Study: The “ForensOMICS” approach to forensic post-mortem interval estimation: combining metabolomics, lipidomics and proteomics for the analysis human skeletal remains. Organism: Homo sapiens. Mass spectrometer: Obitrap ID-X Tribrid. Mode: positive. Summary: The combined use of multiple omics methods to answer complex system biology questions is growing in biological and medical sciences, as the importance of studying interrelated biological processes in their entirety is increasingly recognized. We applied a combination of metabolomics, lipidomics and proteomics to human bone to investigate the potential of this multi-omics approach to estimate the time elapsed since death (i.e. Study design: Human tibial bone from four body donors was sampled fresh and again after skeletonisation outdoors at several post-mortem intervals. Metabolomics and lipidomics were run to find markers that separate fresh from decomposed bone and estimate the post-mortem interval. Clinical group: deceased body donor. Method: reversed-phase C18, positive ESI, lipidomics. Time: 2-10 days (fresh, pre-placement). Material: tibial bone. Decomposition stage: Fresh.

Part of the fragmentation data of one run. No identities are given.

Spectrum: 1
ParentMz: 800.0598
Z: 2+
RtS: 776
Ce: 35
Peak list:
133.086|57
173.454|18
173.463|100
177.112|27
221.138|15
313.310|12
543.969|7
793.283|8
800.059|22
1272.883|11

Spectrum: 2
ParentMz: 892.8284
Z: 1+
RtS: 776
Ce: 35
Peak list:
103.038|48
105.007|47
110.941|41
121.906|48
133.086|100
153.200|61
241.218|66
349.807|81
380.452|75

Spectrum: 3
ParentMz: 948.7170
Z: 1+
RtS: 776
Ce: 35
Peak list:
133.086|4
577.519|5
881.757|100
881.857|4

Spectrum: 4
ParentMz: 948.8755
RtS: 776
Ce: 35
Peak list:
133.086|100
177.112|55
274.802|24
318.331|26
359.106|23
385.369|30
468.714|24
490.298|26
825.301|25
931.698|37

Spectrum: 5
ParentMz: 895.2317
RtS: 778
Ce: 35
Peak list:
107.919|65
127.161|66
129.095|70
155.047|83
289.886|87
347.105|98
877.380|100

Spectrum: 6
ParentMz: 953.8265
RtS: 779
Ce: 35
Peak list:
128.115|25
133.086|44
159.054|28
159.081|30
264.195|32
606.554|100

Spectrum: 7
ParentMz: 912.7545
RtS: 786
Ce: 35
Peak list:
104.939|7
126.928|13
135.820|9
265.891|12
296.148|12
351.708|13
471.112|15
701.655|13
894.162|14
912.748|100

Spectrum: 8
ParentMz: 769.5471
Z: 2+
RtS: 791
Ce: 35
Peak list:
133.086|77
173.457|100
173.467|30
177.112|37
221.139|20
243.152|12
341.341|17
748.478|12
1204.861|12
1421.557|14

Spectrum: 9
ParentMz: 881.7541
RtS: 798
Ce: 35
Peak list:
184.774|10
579.526|23
580.532|30
581.547|12
582.544|21
607.558|32
608.560|26
647.992|11
661.877|12
881.756|100

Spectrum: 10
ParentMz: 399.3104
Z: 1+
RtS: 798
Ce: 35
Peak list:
71.085|14
101.060|18
129.054|12
147.121|13
218.779|12
296.295|27
346.426|14
399.309|100

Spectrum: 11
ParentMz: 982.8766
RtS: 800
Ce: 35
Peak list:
114.104|23
117.898|31
126.990|26
155.834|31
205.904|31
541.810|40
601.518|50
683.599|93
685.616|100
705.567|41

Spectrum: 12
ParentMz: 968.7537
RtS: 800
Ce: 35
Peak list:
115.074|6
123.924|6
126.093|6
158.202|7
316.664|8
635.581|9
726.709|10
863.879|9
883.769|20
910.791|100

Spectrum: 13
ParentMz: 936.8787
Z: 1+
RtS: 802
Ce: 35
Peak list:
104.089|45
104.092|73
105.070|47
171.105|40
265.234|46
426.213|44
547.585|42
651.533|100
653.548|96
654.548|76

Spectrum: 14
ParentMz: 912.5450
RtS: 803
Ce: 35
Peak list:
315.268|6
455.079|7
563.540|100
606.554|7
607.555|9
613.556|51
627.527|15
629.536|8
639.570|8
653.551|24

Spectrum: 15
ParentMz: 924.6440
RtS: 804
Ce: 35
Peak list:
133.086|100
177.112|84
232.089|59
274.923|64
290.722|62
375.858|67
397.081|67
501.652|78
519.181|67
545.331|76

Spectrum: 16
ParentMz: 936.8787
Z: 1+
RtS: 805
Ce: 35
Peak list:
104.092|79
109.101|72
263.817|86
322.894|86
345.368|81
380.192|100
589.996|90
624.169|85
635.591|85
667.725|94

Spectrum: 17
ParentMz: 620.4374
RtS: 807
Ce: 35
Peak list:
89.060|45
121.065|21
133.086|45
177.113|19
233.190|21
239.149|20
277.217|31
574.481|15
603.412|61
620.441|100

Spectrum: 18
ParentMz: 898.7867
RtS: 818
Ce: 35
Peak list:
120.947|9
130.888|12
267.834|13
314.773|13
351.240|15
599.503|55
601.520|75
661.619|16
749.013|18
898.793|100

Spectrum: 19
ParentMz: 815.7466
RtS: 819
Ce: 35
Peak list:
126.114|4
184.073|15
259.244|4
312.900|5
353.920|5
497.071|5
521.476|5
579.895|5
793.363|7
815.746|100

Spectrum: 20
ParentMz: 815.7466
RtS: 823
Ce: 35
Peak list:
119.022|8
184.074|22
229.156|9
235.763|9
327.138|9
374.809|11
410.337|11
437.190|10
518.495|11
815.746|100

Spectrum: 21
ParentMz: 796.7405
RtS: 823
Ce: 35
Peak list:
133.086|24
155.889|17
227.201|48
312.299|20
375.759|19
428.921|20
523.473|100
537.488|23
551.501|26
571.326|19

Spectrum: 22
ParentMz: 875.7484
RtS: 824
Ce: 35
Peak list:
165.091|42
429.374|23
575.503|43
576.507|100
577.519|29
578.522|56
601.519|33
602.522|70
603.536|11
604.537|25

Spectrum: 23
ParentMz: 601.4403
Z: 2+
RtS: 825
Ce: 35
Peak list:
133.086|100
147.345|25
147.355|60
147.364|35
173.457|92
173.467|40
177.112|33
416.260|44
417.259|44
585.446|33

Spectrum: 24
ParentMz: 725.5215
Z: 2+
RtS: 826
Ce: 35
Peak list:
133.086|46
134.089|12
173.454|19
173.463|100
177.112|23
245.454|7
322.524|8
362.295|8
540.717|8
747.794|8

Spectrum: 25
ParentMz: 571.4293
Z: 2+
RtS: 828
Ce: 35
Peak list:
133.086|38
173.461|100
177.113|13
221.138|11
303.389|8
371.229|15
372.232|10
373.234|12
555.437|16
573.365|27

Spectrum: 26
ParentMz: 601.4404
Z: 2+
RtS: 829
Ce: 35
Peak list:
133.086|20
134.089|7
173.461|100
177.112|6
408.073|7
561.444|6
585.450|9
1010.739|7
1079.172|6
1149.421|7

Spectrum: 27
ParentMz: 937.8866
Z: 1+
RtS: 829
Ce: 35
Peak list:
95.086|51
100.991|43
114.933|45
178.958|57
195.080|59
224.954|58
281.193|77
627.537|91
655.567|100
911.562|74

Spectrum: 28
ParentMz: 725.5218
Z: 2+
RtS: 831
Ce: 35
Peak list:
133.086|30
147.340|21
147.350|22
147.359|59
173.458|100
173.467|32
177.112|21
315.846|20
439.600|20
727.683|45

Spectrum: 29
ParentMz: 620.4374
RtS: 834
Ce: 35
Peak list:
89.060|82
121.065|32
133.086|31
227.200|39
233.189|32
277.216|52
363.706|22
590.939|25
603.411|53
620.442|100

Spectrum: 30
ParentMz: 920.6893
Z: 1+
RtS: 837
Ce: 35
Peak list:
102.851|45
133.086|83
140.178|62
175.885|66
241.259|92
266.755|75
304.971|86
834.004|100
842.740|87

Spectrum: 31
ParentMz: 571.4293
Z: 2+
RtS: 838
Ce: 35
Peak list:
133.086|33
134.089|9
173.461|100
177.112|10
221.139|9
371.229|11
372.231|11
373.234|10
555.437|18
573.365|23

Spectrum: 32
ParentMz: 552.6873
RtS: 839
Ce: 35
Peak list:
81.098|32
89.060|92
115.088|34
133.086|100
143.088|31
177.112|57
181.977|29
284.174|32
313.737|30
535.455|34

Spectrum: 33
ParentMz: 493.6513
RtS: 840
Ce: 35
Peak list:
73.994|56
89.060|100
129.074|43
133.086|53
308.884|53

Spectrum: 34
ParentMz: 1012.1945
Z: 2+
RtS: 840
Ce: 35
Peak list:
170.127|14
173.460|100
194.870|13
252.447|14
372.494|16
384.799|14
486.278|17
743.825|17

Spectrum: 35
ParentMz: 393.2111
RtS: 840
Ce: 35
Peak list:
64.981|14
89.060|14
183.021|14
215.961|12
228.042|15
310.852|15
393.210|100

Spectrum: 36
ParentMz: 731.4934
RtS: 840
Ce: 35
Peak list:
87.045|94
89.060|100
90.915|48
133.087|100
197.896|47
414.345|53
446.684|72
621.190|57

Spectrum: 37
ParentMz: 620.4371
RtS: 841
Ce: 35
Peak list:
87.044|26
89.060|74
133.086|47
138.042|28
138.893|28
233.191|53
277.217|51
414.727|25
603.410|67
620.441|100

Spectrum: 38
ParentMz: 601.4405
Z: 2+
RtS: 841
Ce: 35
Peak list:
133.086|18
173.460|100
177.112|6
221.138|8
309.514|6
320.527|6
416.258|7
447.295|6
469.839|7
1134.280|8

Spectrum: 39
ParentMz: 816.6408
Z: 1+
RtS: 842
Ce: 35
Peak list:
133.086|100
205.235|62
212.102|60
242.140|59
341.418|66
344.178|61
405.138|67
421.768|78
461.700|59
521.458|92

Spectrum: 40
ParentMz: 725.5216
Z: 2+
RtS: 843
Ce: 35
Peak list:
133.086|42
173.457|100
173.466|47
177.112|22
207.406|11
319.157|11
453.659|11
636.560|11
980.792|12
1194.784|14

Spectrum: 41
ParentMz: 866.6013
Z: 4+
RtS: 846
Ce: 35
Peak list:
173.456|25
565.553|20
566.559|59
567.562|78
578.522|19
579.527|29
591.569|26
592.574|64
593.577|100
866.608|32

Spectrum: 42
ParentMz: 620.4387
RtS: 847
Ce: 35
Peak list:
89.060|36
121.065|21
131.898|19
133.086|62
233.190|21
249.886|18
277.217|46
487.239|22
603.411|44
620.442|100

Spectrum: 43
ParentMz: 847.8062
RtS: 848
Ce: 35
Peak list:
358.242|64
451.510|68
470.192|69
563.537|70
565.557|89
587.579|59
591.570|100
598.776|61
639.081|56
841.454|59

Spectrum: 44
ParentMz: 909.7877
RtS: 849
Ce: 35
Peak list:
161.199|21
265.134|17
285.736|18
293.723|17
545.259|20
549.593|21
570.608|19
685.264|23
740.945|23
909.784|100

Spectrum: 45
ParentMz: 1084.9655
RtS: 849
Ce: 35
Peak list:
106.909|24
131.960|26
132.026|36
194.890|39
261.969|39
369.353|100
631.143|41
640.391|40
766.774|41

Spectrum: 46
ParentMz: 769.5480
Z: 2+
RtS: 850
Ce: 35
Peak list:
133.086|51
173.462|100
177.112|28
217.387|8
221.138|12
352.511|8
469.585|8
984.365|10
1400.969|8
1475.730|10

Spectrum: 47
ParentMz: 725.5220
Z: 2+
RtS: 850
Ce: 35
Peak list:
133.086|33
173.459|100
177.112|16
207.639|7
349.410|7
401.652|7
667.301|7
1003.649|7
1003.938|8
1338.672|7

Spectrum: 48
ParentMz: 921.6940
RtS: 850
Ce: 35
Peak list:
133.086|59
236.190|53
314.314|62
321.389|49
468.026|49
468.352|52
716.141|77
898.220|61
909.485|51
921.685|100

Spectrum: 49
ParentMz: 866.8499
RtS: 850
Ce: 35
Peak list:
133.086|49
288.978|37
371.260|32
439.243|33
476.016|33
565.557|58
566.557|90
567.562|100
592.575|98
593.578|88

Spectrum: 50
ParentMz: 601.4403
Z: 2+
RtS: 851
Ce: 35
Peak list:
133.086|35
134.089|14
173.455|55
173.464|100
177.112|13
417.259|16
562.716|13
755.406|13
780.588|13
838.643|14

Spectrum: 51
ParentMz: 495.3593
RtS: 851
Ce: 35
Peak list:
73.028|26
89.060|100
133.086|49
177.112|33
183.115|30
186.937|28
353.674|32
377.148|28

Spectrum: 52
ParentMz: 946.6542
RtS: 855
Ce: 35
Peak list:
133.086|8
134.557|7
146.389|7
147.529|7
151.318|6
173.454|32
173.464|100
181.019|8
220.493|8
281.590|8

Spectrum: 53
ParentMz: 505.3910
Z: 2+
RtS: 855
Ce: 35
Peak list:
126.479|21
133.086|29
168.039|21
173.456|92
173.465|100
177.482|20
218.961|22
364.431|23
494.499|22
757.435|22

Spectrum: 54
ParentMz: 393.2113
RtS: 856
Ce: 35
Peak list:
63.010|7
80.948|12
89.060|14
100.078|7
110.893|8
173.026|8
195.123|8
225.187|8
367.121|8
393.211|100

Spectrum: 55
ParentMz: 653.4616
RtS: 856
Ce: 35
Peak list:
89.060|100
133.086|73
145.013|46
168.141|44
259.170|64
282.892|47
298.192|45
307.256|46
359.179|43
512.387|48

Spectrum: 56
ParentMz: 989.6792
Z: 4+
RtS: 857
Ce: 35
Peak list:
173.462|100
245.539|7
287.147|7
307.337|7
708.341|7
981.678|7
989.674|28
1015.832|7
1187.631|8
1476.020|8

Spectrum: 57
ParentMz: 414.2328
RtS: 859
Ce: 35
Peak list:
71.086|8
89.060|12
106.065|13
115.075|9
121.065|10
202.901|9
224.272|8
271.154|9
303.222|8
414.233|100

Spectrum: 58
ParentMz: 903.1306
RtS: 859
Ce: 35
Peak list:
601.520|14
602.523|5
603.535|100
604.538|7
605.548|11

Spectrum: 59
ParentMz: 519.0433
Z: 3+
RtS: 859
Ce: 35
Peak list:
133.086|22
173.462|100
177.112|24
427.399|6
503.307|28
551.858|6
672.558|6
723.659|6
838.394|6
920.267|7

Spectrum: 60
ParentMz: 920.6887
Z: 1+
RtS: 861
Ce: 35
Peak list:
94.915|31
133.086|100
144.053|47
189.227|48
210.162|58
233.968|57
339.249|60
375.177|58
450.772|63
904.658|83

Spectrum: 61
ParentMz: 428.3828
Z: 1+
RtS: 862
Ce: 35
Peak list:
71.086|64
80.948|61
86.080|53
89.060|100
101.060|61
154.974|52
225.782|49
394.462|64

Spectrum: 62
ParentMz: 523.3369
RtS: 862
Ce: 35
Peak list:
89.060|67
130.830|53
133.086|100
315.279|60
328.191|47
342.065|55
411.426|57

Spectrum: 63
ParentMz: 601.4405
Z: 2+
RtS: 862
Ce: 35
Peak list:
133.086|52
173.458|100
177.112|18
178.115|16
262.940|12
341.750|12
417.261|13
585.452|14
904.343|12
952.202|12

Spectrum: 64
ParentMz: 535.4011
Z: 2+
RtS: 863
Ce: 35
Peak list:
133.086|29
173.458|100
173.467|20
281.294|15
282.280|50
299.307|15
353.263|15
441.082|14
537.341|15
800.041|16

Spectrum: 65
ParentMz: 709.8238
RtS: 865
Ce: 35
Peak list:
133.087|21
383.145|20
384.148|24
439.209|24
440.211|56
495.270|36
496.275|60
552.336|43
608.400|50
664.463|100

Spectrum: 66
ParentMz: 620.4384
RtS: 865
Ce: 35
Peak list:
89.060|65
107.958|19
133.086|62
227.201|38
233.191|24
277.216|42
314.131|20
491.285|25
603.412|28
620.441|100

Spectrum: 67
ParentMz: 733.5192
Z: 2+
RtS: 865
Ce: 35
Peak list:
173.457|100
173.467|35
449.644|18
489.455|19
571.229|18
735.551|19
735.638|23
834.887|18
1061.955|19
1309.942|19

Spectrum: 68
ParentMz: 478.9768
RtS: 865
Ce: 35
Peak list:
80.948|48
85.101|58
85.935|43
89.060|100
112.022|40
237.018|47
270.703|42
311.296|58
378.995|43
434.689|39

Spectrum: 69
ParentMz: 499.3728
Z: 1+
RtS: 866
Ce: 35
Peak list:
89.060|87
133.086|100
138.165|51
158.965|54
177.113|70
190.873|51
212.841|59
228.948|51
284.179|50
420.069|52

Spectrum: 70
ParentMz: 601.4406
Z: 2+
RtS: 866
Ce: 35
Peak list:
133.086|39
134.089|10
171.665|11
173.457|100
173.467|49
177.112|16
248.182|11
417.260|18
540.312|9
1183.218|11

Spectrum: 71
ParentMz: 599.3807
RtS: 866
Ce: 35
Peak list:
89.060|100
120.919|37
133.086|72
172.189|41
231.745|42
336.329|46
529.717|40

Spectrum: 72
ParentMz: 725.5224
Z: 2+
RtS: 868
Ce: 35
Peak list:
133.086|100
173.456|82
173.465|96
177.112|59
278.302|19
379.561|18
528.088|22
609.297|20
792.706|22
885.207|19

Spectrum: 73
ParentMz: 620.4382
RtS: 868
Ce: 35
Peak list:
89.060|77
116.112|29
121.065|31
133.086|81
165.115|31
227.201|34
277.217|59
525.858|29
603.409|58
620.442|100

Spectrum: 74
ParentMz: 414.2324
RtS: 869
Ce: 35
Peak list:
80.948|9
89.060|12
106.065|22
107.126|8
121.064|9
167.956|8
254.144|9
271.153|10
379.390|8
414.232|100

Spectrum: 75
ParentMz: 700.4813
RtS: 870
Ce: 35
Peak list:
85.102|24
89.060|100
105.001|44
115.022|40
133.087|46
143.017|45
177.114|30
413.310|27
419.495|24
683.530|35

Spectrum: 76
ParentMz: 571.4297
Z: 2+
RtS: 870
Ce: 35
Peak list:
133.086|72
134.090|16
173.462|100
177.112|35
371.227|27
372.231|22
373.234|23
554.349|14
555.437|28
573.363|58

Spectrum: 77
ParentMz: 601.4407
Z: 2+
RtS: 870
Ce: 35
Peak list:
133.086|33
173.455|43
173.464|100
177.113|12
221.139|18
283.175|10
339.717|10
415.258|10
596.141|11
1137.510|10

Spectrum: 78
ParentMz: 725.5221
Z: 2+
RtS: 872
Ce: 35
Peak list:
133.086|87
173.461|100
177.112|24
178.116|13
221.138|14
462.793|12
606.538|12
961.602|13
970.221|12
1205.251|12

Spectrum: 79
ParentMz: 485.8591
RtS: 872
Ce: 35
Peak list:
89.060|100
130.140|50
133.086|91
165.791|50
168.858|52
282.911|60
378.045|53

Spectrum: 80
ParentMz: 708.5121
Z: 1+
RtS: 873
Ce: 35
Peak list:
89.060|58
133.081|26
133.087|54
440.211|29
457.026|28
496.273|34
497.278|43
553.339|38
609.402|39
665.465|100

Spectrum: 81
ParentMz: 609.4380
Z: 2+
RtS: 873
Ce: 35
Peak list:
133.086|31
173.457|100
173.467|27
177.113|20
264.926|18
277.995|19
384.961|21
676.302|21
734.031|20
870.499|23

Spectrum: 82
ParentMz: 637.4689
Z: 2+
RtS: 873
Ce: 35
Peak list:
147.359|51
147.369|24
147.378|24
173.459|100
305.898|19
340.292|23
341.796|19
495.307|18
604.541|23
639.667|37

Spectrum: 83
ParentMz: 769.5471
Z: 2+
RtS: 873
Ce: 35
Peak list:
133.086|90
173.462|100
177.112|53
199.125|12
221.138|23
283.175|15
341.342|14
769.547|22
1136.706|10
1257.896|13

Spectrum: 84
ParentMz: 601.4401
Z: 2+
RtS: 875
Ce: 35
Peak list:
133.086|26
173.462|100
177.112|13
214.519|7
362.119|7
417.260|8
465.975|7
796.981|7
881.548|8
1057.037|8

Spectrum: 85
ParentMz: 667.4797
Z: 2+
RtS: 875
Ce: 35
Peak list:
133.086|26
173.458|100
173.467|24
177.112|10
259.169|10
311.294|11
1009.460|9
1111.582|9
1117.419|10
1186.858|10

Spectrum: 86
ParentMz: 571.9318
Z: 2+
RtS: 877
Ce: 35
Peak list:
133.086|49
134.089|16
173.454|34
173.464|100
177.112|16
283.175|10
371.228|18
372.234|8
373.234|21
555.438|24

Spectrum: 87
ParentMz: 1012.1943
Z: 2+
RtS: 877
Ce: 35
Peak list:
173.457|100
173.467|37
195.410|19
330.656|21
390.569|20
507.624|19
578.397|20
652.007|19
1475.947|22
1863.161|24

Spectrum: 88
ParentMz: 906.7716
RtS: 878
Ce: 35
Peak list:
151.191|28
179.810|35
251.256|35
318.098|38
334.995|44
414.976|33
489.520|34
531.943|39
732.102|39
906.762|100

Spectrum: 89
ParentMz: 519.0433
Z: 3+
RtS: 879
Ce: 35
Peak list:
133.086|54
173.454|14
173.460|100
177.112|24
221.138|13
479.821|11
501.501|11
503.308|42
699.345|11
1008.693|9

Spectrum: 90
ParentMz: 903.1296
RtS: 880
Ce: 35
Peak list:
93.070|5
95.085|10
121.101|5
133.086|4
601.521|8
602.525|6
603.535|100
604.539|6
605.550|5

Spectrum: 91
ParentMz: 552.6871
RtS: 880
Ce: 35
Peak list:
89.060|100
98.971|29
133.086|68
143.179|33
177.112|32
192.875|31
241.869|33
377.174|29
385.139|31
535.462|40

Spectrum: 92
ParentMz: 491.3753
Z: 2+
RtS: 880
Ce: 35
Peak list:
133.086|49
173.462|100
177.112|34
196.681|13
362.725|14
539.582|15
564.187|14
645.512|13
848.032|14
937.285|15

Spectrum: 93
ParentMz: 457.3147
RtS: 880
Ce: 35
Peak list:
67.059|15
153.859|16
163.801|19
182.101|18
305.131|18
352.982|20
457.314|100

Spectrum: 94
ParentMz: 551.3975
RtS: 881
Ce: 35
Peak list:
132.872|63
178.208|80
276.802|100
540.373|71

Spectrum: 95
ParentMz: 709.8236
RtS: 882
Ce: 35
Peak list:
89.060|17
383.146|16
384.148|16
439.208|26
440.211|34
495.271|26
496.274|53
552.337|34
608.400|52
664.463|100

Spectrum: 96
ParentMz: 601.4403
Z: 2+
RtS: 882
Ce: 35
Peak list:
133.086|67
135.193|14
173.455|43
173.465|100
176.511|13
177.112|18
240.776|13
330.940|16
417.263|18
487.976|16

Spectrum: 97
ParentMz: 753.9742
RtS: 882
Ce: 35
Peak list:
89.060|92
119.086|45
133.086|88
168.957|64
176.117|74
177.112|100
210.117|68
360.137|70
388.111|74
406.160|70

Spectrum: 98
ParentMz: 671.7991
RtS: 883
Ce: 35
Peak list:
87.044|59
89.060|100
111.117|38
133.086|46
336.243|42
355.200|44
359.936|42
379.831|38
431.170|43
460.561|50

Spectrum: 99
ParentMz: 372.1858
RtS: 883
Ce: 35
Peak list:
70.009|11
82.064|10
86.911|10
89.060|18
106.065|22
129.055|9
147.065|13
310.258|9
372.185|100

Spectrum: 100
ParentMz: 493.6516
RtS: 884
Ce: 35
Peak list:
87.044|59
89.060|71
90.944|46
133.086|100
134.894|45
243.817|41
388.107|44
